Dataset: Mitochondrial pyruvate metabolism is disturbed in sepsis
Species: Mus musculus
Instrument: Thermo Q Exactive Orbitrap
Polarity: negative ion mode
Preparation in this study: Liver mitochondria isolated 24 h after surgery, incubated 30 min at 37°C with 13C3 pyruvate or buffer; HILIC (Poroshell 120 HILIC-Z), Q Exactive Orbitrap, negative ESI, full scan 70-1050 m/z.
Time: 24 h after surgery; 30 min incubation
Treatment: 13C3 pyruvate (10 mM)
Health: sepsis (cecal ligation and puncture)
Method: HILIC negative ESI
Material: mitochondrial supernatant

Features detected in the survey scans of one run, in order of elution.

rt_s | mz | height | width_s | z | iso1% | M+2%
727 | 100.934 | 7.9e6 | 8 | - | - | -
729 | 100.934 | 8.7e6 | 6 | - | - | -
731 | 218.103 | 4.0e6 | 23 | 1 | 10 | -
731 | 116.921 | 3.8e6 | 284 | - | - | -
731 | 153.056 | 9.0e5 | 6 | - | - | -
731 | 147.030 | 4.3e5 | 18 | - | - | -
734 | 187.061 | 3.4e6 | 64 | - | - | -
734 | 203.075 | 2.1e6 | 47 | - | - | -
734 | 189.077 | 1.7e6 | 72 | - | - | -
734 | 99.045 | 1.1e6 | 80 | - | - | -
736 | 220.082 | 1.0e6 | 45 | - | - | -
736 | 188.064 | 3.3e5 | 54 | - | - | -
736 | 109.066 | 4.1e5 | 40 | - | - | -
738 | 100.934 | 8.7e6 | 5 | - | - | -
738 | 103.029 | 4.3e5 | 53 | - | - | -
739 | 352.156 | 7.1e6 | 167 | - | - | -
739 | 183.027 | 4.7e6 | 64 | - | - | -
739 | 234.098 | 2.4e6 | 46 | 1 | 11 | -
739 | 225.038 | 9.3e5 | 28 | - | - | -
739 | 265.030 | 4.4e5 | 58 | - | - | -
740 | 100.934 | 9.1e6 | 6 | - | - | -
740 | 87.044 | 6.9e5 | 13 | - | - | -
740 | 158.893 | 3.5e5 | 9 | - | - | -
742 | 197.012 | 4.2e5 | 61 | - | - | -
742 | 184.031 | 3.4e5 | 55 | - | - | -
743 | 344.169 | 3.1e5 | 33 | - | - | -
744 | 141.019 | 4.4e5 | 2 | - | - | -
746 | 100.934 | 8.7e6 | 204 | - | - | -
746 | 171.030 | 4.0e5 | 13 | - | - | -
747 | 114.092 | 2.4e6 | 65 | 1 | 8 | -
747 | 147.066 | 1.9e6 | 50 | - | - | -
747 | 227.041 | 6.8e5 | 130 | - | - | -
748 | 218.139 | 7.9e6 | 145 | 1 | 12 | -
748 | 147.030 | 4.7e5 | 16 | - | - | -
748 | 139.040 | 3.2e5 | 6 | - | - | -
749 | 158.893 | 3.5e5 | 23 | - | - | -
749 | 268.095 | 3.2e5 | 46 | - | - | -
750 | 214.071 | 4.7e5 | 7 | - | - | -
750 | 101.026 | 3.7e5 | 8 | - | - | -
752 | 154.015 | 2.7e6 | 33 | 1 | 6 | -
753 | 147.030 | 4.8e5 | 4 | - | - | -
753 | 230.103 | 5.4e5 | 106 | - | - | -
754 | 211.058 | 3.6e5 | 72 | - | - | -
755 | 389.243 | 4.2e5 | 32 | - | - | -
758 | 113.024 | 4.2e6 | 145 | - | - | -
758 | 147.030 | 5.4e5 | 3 | - | - | -
758 | 171.030 | 4.0e5 | 13 | - | - | -
758 | 139.040 | 3.9e5 | 5 | - | - | -
758 | 212.056 | 5.3e5 | 54 | - | - | -
758 | 112.040 | 4.9e5 | 237 | - | - | -
758 | 140.072 | 3.3e5 | 153 | - | - | -
760 | 226.072 | 3.8e5 | 64 | - | - | -
763 | 156.103 | 4.0e6 | 88 | - | - | -
763 | 210.077 | 6.0e5 | 82 | - | - | -
763 | 316.138 | 5.4e5 | 55 | - | - | -
764 | 157.051 | 9.0e5 | 101 | - | - | -
764 | 139.040 | 4.0e5 | 8 | - | - | -
764 | 280.158 | 3.1e5 | 42 | - | - | -
766 | 147.030 | 5.3e5 | 8 | - | - | -
767 | 198.077 | 9.9e5 | 81 | - | - | -
768 | 158.893 | 3.1e5 | 6 | - | - | -
769 | 129.056 | 5.2e6 | 58 | - | - | -
769 | 117.019 | 4.2e6 | 32 | - | - | -
769 | 115.004 | 1.1e6 | 38 | - | - | -
769 | 147.030 | 6.2e5 | 5 | - | - | -
770 | 141.056 | 2.7e6 | 72 | - | - | -
770 | 144.067 | 2.5e6 | 264 | 1 | 6 | -
770 | 240.124 | 7.6e5 | 53 | - | - | -
770 | 139.040 | 5.7e5 | 5 | - | - | -
770 | 158.893 | 3.2e5 | 4 | - | - | -
772 | 135.045 | 6.3e5 | 21 | - | - | -
772 | 228.087 | 6.1e5 | 128 | - | - | -
772 | 200.056 | 4.3e5 | 156 | - | - | -
772 | 171.030 | 3.9e5 | 16 | - | - | -
773 | 246.170 | 4.8e5 | 73 | - | - | -
774 | 141.019 | 4.2e5 | 17 | - | - | -
774 | 147.030 | 7.0e5 | 5 | - | - | -
774 | 139.040 | 4.5e5 | 5 | - | - | -
776 | 129.056 | 5.6e6 | 97 | 1 | 7 | -
777 | 302.159 | 1.0e6 | 96 | - | - | -
777 | 284.113 | 3.5e5 | 46 | - | - | -
777 | 147.030 | 7.7e5 | 3 | - | - | -
778 | 169.017 | 1.5e6 | 340 | - | - | -
778 | 183.033 | 4.8e5 | 50 | - | - | -
778 | 304.175 | 3.1e5 | 59 | - | - | -
779 | 155.002 | 8.4e6 | 11 | - | - | -
779 | 88.048 | 7.5e6 | 36 | 1 | 10 | -
780 | 171.030 | 3.9e5 | 5 | - | - | -
780 | 238.108 | 1.1e6 | 176 | - | - | -
780 | 243.142 | 4.0e5 | 82 | - | - | -
782 | 169.048 | 4.0e6 | 37 | 1 | 6 | -
782 | 242.139 | 3.0e6 | 87 | - | - | -
782 | 141.056 | 2.8e6 | 6 | - | - | -
782 | 186.077 | 1.6e6 | 236 | - | - | -
782 | 173.101 | 5.4e5 | 141 | - | - | -
782 | 139.040 | 4.7e5 | 13 | - | - | -
783 | 230.175 | 8.9e5 | 215 | 1 | 17 | -
783 | 240.124 | 8.1e5 | 9 | - | - | -
784 | 171.030 | 4.4e5 | 5 | - | - | -
784 | 318.154 | 3.0e5 | 69 | - | - | -
787 | 147.030 | 1.0e6 | 8 | - | - | -
788 | 87.046 | 1.1e6 | 7 | - | - | -
790 | 171.030 | 4.1e5 | 21 | - | - | -
790 | 113.989 | 3.1e5 | 31 | - | - | -
791 | 155.002 | 9.1e6 | 31 | - | - | -
791 | 127.040 | 4.1e6 | 54 | 1 | 6 | -
791 | 171.066 | 3.1e6 | 107 | 1 | 9 | -
791 | 154.087 | 2.2e6 | 87 | - | - | -
791 | 169.050 | 2.0e6 | 45 | - | - | -
791 | 108.996 | 1.7e6 | 247 | - | - | -
791 | 125.061 | 1.4e6 | 62 | - | - | -
791 | 168.067 | 1.0e6 | 289 | - | - | -
791 | 172.061 | 4.6e5 | 241 | - | - | -
791 | 182.046 | 4.2e5 | 42 | - | - | -
791 | 134.025 | 4.1e5 | 617 | - | - | -
791 | 83.050 | 4.0e5 | 73 | - | - | -
791 | 240.124 | 7.6e5 | 21 | - | - | -
791 | 152.072 | 5.2e5 | 243 | - | - | -
793 | 259.165 | 3.4e5 | 61 | - | - | -
797 | 194.118 | 3.2e5 | 188 | - | - | -
798 | 87.046 | 9.6e5 | 24 | - | - | -
799 | 87.047 | 8.1e5 | 6 | - | - | -
799 | 147.030 | 1.7e6 | 12 | - | - | -
800 | 379.134 | 2.6e6 | 25 | - | - | -
800 | 401.116 | 5.0e5 | 27 | - | - | -
802 | 147.030 | 2.0e6 | 2 | - | - | -
802 | 139.040 | 3.9e5 | 10 | - | - | -
802 | 103.004 | 3.4e6 | 24 | 1 | 4 | -
802 | 126.020 | 1.0e6 | 33 | - | - | -
803 | 150.056 | 1.2e6 | 212 | 1 | 10 | -
806 | 380.137 | 4.0e5 | 22 | - | - | -
806 | 240.124 | 7.5e5 | 5 | - | - | -
806 | 173.957 | 5.4e5 | 270 | - | - | -
807 | 139.040 | 3.5e5 | 6 | - | - | -
808 | 254.960 | 3.7e5 | 106 | - | - | -
811 | 226.108 | 1.4e6 | 77 | - | - | -
811 | 212.910 | 8.5e5 | 39 | - | - | -
811 | 258.206 | 4.3e5 | 65 | - | - | -
811 | 137.061 | 3.1e5 | 168 | - | - | -
812 | 133.014 | 7.7e6 | 12 | - | - | -
814 | 174.955 | 3.9e5 | 131 | - | - | -
815 | 228.196 | 6.7e5 | 79 | - | - | -
816 | 155.002 | 8.2e6 | 95 | - | - | -
816 | 240.124 | 6.8e5 | 6 | - | - | -
817 | 240.087 | 5.0e5 | 47 | - | - | -
818 | 99.006 | 6.3e5 | 196 | - | - | -
818 | 251.055 | 6.2e5 | 25 | - | - | -
818 | 188.093 | 2.2e6 | 210 | 1 | 9 | -
819 | 199.022 | 3.8e5 | 20 | - | - | -
820 | 240.124 | 7.0e5 | 6 | - | - | -
821 | 147.030 | 6.9e6 | 12 | - | - | -
823 | 139.040 | 3.1e5 | 6 | - | - | -
824 | 191.092 | 1.5e6 | 46 | 1 | 9 | -
824 | 143.071 | 4.9e6 | 86 | - | - | -
824 | 230.139 | 4.3e5 | 89 | - | - | -
824 | 183.066 | 3.4e5 | 99 | - | - | -
825 | 274.165 | 1.1e6 | 88 | - | - | -
825 | 271.202 | 4.9e5 | 93 | - | - | -
826 | 154.947 | 1.1e6 | 183 | - | - | -
826 | 139.040 | 3.3e5 | 5 | - | - | -
826 | 225.074 | 3.1e5 | 35 | - | - | -
827 | 171.030 | 3.1e5 | 17 | - | - | -
828 | 232.978 | 8.8e5 | 128 | - | - | -
828 | 240.124 | 7.4e5 | 9 | - | - | -
828 | 179.035 | 5.1e5 | 31 | - | - | -
829 | 172.958 | 5.5e6 | 233 | - | - | -
829 | 186.973 | 1.3e6 | 118 | - | - | -
829 | 113.022 | 1.3e6 | 194 | - | - | -
829 | 182.118 | 6.9e5 | 116 | - | - | -
829 | 128.072 | 5.5e5 | 268 | - | - | -
829 | 139.040 | 3.5e5 | 5 | - | - | -
830 | 270.097 | 5.2e5 | 40 | - | - | -
831 | 214.108 | 9.4e5 | 164 | - | - | -
831 | 161.082 | 1.6e6 | 63 | - | - | -
832 | 240.124 | 6.9e5 | 7 | - | - | -
835 | 210.113 | 7.6e5 | 165 | - | - | -
837 | 312.144 | 4.0e5 | 49 | - | - | -
837 | 199.007 | 3.5e5 | 26 | - | - | -
839 | 252.123 | 8.5e5 | 48 | - | - | -
840 | 240.123 | 6.7e5 | 3 | - | - | -
840 | 166.051 | 5.8e5 | 45 | - | - | -
840 | 141.019 | 3.9e5 | 6 | - | - | -
840 | 279.045 | 3.8e5 | 26 | - | - | -
840 | 215.017 | 3.1e5 | 31 | - | - | -
841 | 197.043 | 3.9e6 | 33 | - | - | -
841 | 158.082 | 3.5e6 | 107 | 1 | 8 | -
841 | 182.082 | 1.2e6 | 160 | 1 | 10 | -
841 | 242.176 | 5.7e5 | 80 | - | - | -
841 | 210.040 | 5.6e5 | 25 | - | - | -
841 | 223.085 | 4.5e5 | 24 | - | - | -
842 | 164.072 | 3.9e5 | 76 | - | - | -
842 | 144.075 | 3.7e5 | 80 | - | - | -
842 | 211.028 | 3.1e5 | 29 | - | - | -
843 | 129.019 | 6.6e6 | 37 | 1 | 6 | -
843 | 134.018 | 2.0e6 | 32 | - | - | -
843 | 240.123 | 5.8e5 | 3 | - | - | -
843 | 253.069 | 4.4e5 | 18 | - | - | -
844 | 135.018 | 4.9e5 | 26 | - | - | -
846 | 254.103 | 3.0e6 | 44 | 1 | 13 | -
846 | 117.044 | 4.1e5 | 35 | - | - | -
